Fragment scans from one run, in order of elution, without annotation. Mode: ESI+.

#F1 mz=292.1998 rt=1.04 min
{91.0595, 0.12};{110.0783, 0.04};{113.1211, 0.04};{119.0534, 0.27};{120.0884, 0.07};{129.0233, 0.04};{129.1043, 0.05};{147.0472, 1.00};{148.0057, 0.04};{148.0498, 0.09};{157.0637, 0.04};{176.0245, 0.05};{186.0481, 0.04};{203.0359, 0.04};{204.1017, 0.27};{208.8710, 0.05};{242.9545, 0.04};{272.8839, 0.04}

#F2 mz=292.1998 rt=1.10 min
{84.0863, 0.02};{91.0601, 0.08};{92.0617, 0.03};{119.0533, 0.30};{120.0534, 0.03};{147.0457, 1.00};{148.0495, 0.18};{204.1015, 0.11};{205.1052, 0.03}

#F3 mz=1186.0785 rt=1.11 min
{149.0374, 0.03};{265.0781, 1.00};{266.0836, 0.14};{267.0877, 0.03};{791.9896, 0.04};{894.9182, 0.02};{925.4976, 0.03};{943.9850, 0.11};{945.9982, 0.03};{1098.5586, 0.02};{1124.1428, 0.02}

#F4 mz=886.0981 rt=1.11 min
{149.0127, 0.04};{149.0362, 0.08};{265.0795, 1.00};{266.0771, 0.24};{267.0845, 0.06};{417.2502, 0.04};{474.0518, 0.04};{482.9515, 0.06};{521.9434, 0.05};{600.6991, 0.05};{643.0698, 0.05};{643.9641, 0.09};{644.0031, 0.15};{645.0127, 0.04};{659.0054, 0.05};{699.8639, 0.06};{701.8480, 0.05};{881.7485, 0.04}

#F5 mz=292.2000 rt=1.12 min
{84.0856, 0.03};{91.0585, 0.12};{119.0526, 0.41};{120.0551, 0.03};{147.0467, 1.00};{148.0503, 0.12};{161.0488, 0.03};{204.1017, 0.11}

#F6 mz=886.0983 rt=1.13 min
{149.0369, 0.09};{265.0760, 1.00};{266.0837, 0.13};{267.0847, 0.05};{282.1484, 0.05};{601.0827, 0.04};{644.0092, 0.37};{713.2775, 0.06}

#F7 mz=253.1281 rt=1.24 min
{85.0872, 0.06};{86.1075, 0.06};{110.0751, 0.15};{111.9911, 0.05};{121.0544, 0.06};{156.0759, 0.10};{158.9531, 0.08};{165.1450, 0.06};{168.9770, 0.06};{174.9853, 0.09};{195.1076, 0.07};{198.9306, 0.27};{200.9299, 0.05};{216.9368, 0.09};{234.8829, 0.05};{234.9504, 1.00};{236.9502, 0.12};{241.0451, 0.06}

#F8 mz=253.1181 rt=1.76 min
{84.0863, 0.08};{91.0587, 0.05};{98.0708, 0.06};{101.0101, 0.05};{103.0493, 0.06};{107.0563, 0.06};{110.0712, 0.05};{120.0850, 0.47};{125.0379, 0.05};{148.0195, 0.05};{174.9847, 0.19};{184.9737, 0.06};{198.9258, 0.30};{208.9288, 0.08};{216.9420, 0.14};{234.9523, 1.00};{235.9516, 0.12};{236.9508, 0.09}

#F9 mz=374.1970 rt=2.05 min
{86.1030, 0.24};{102.0611, 0.25};{129.1046, 0.47};{130.0912, 0.21};{147.1144, 0.39};{185.1662, 1.00};{187.0722, 0.28};{201.1227, 0.18};{209.0878, 0.22};{213.1649, 0.19};{217.0816, 0.21};{226.1205, 0.17};{244.1293, 0.18};{245.1112, 0.19};{262.1363, 0.78};{274.1018, 0.33};{302.1015, 0.17};{354.8926, 0.27}

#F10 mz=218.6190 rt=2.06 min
{84.9642, 0.06};{91.0613, 0.06};{103.0574, 0.34};{110.0754, 0.06};{115.0896, 0.18};{116.0745, 0.12};{120.0845, 1.00};{121.0879, 0.08};{129.0999, 0.06};{134.9384, 0.11};{138.0674, 0.06};{154.0935, 0.09};{158.0920, 0.12};{173.0873, 0.09};{175.1196, 0.12};{191.0304, 0.08};{194.9451, 0.10};{215.1102, 0.09}

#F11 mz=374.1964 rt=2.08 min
{84.0866, 0.25};{86.1018, 0.14};{102.0593, 0.37};{129.1072, 0.35};{130.0897, 0.44};{133.0656, 0.11};{145.0653, 0.24};{147.1167, 0.45};{185.1659, 0.66};{187.0707, 0.17};{226.1227, 0.16};{244.1300, 0.14};{245.0726, 0.14};{262.1404, 1.00};{263.1398, 0.16};{274.1005, 0.22};{354.8901, 0.12};{355.8828, 0.09}

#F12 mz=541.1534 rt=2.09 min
{88.0657, 0.08};{136.0665, 1.00};{137.0655, 0.10};{192.0743, 0.08};{213.0141, 0.07};{247.9306, 0.06};{280.0648, 0.09};{298.0402, 0.07};{332.0580, 0.10};{332.0844, 0.07};{339.8541, 0.07};{348.9824, 0.06};{350.8546, 0.08};{359.0956, 0.06};{403.4236, 0.10};{413.8102, 0.07};{428.7936, 0.09};{446.8680, 0.09}

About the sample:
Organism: Mus musculus
MS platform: maXis 4G
This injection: treatment: PLT bile acid gavage; material: jejunum; extract: methanol-water (7:3)
Title: Bile acids gavage experiment
Tags: bile acids, mice
